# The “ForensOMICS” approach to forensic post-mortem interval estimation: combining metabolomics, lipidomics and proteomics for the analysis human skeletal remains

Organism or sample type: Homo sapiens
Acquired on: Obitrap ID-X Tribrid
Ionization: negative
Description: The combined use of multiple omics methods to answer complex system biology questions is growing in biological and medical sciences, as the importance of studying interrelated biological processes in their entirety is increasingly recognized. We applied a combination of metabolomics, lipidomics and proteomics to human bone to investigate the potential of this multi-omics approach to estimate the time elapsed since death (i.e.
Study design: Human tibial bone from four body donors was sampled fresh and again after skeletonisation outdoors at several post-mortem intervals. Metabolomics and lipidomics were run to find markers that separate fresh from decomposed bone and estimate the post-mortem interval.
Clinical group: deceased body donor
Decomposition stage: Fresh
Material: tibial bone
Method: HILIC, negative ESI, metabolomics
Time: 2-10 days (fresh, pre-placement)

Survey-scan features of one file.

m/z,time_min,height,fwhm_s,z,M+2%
668.556,5.86,6.4e4,7,1,-
651.566,5.87,7.9e4,6,1,-
765.541,5.87,5.2e4,4,-,-
791.590,5.88,3.1e4,7,1,-
763.572,5.90,9.0e4,38,-,-
765.574,5.90,8.1e4,7,1,-
937.508,5.90,6.8e4,6,-,-
703.513,5.90,3.8e4,12,1,-
723.519,5.90,3.8e4,7,-,-
869.521,5.91,1.2e5,6,1,12
673.522,5.91,3.8e4,5,-,-
785.510,5.91,3.1e4,4,1,-
757.417,5.92,5.8e4,6,-,-
660.431,5.93,9.9e4,5,1,-
633.411,5.93,6.2e4,6,1,46
1005.495,5.93,4.2e4,5,1,-
938.511,5.93,3.3e4,6,-,-
711.427,5.94,3.3e4,5,-,-
383.144,5.94,3.2e4,67,-,-
758.420,5.95,3.9e4,5,-,-
745.547,5.96,1.3e5,6,1,-
558.451,5.96,2.9e4,6,-,-
677.497,5.98,3.2e4,8,-,-
748.566,5.99,3.7e4,7,-,-
694.487,5.99,3.5e4,8,-,-
747.562,6.03,6.4e4,8,-,-
759.563,6.05,7.9e4,8,1,-
718.536,6.05,3.9e4,5,-,-
611.465,6.06,4.4e4,4,1,-
589.478,6.09,4.3e4,6,-,-
967.518,6.09,3.5e4,6,1,-
718.853,6.10,4.3e4,55,-,-
831.545,6.11,1.3e5,6,1,16
615.493,6.11,1.1e5,7,1,-
899.532,6.11,5.7e4,6,1,-
590.472,6.11,3.5e4,7,1,-
861.546,6.11,2.9e4,5,1,-
588.474,6.12,1.0e5,7,-,-
712.480,6.12,4.6e4,7,1,-
727.387,6.12,3.8e4,16,-,-
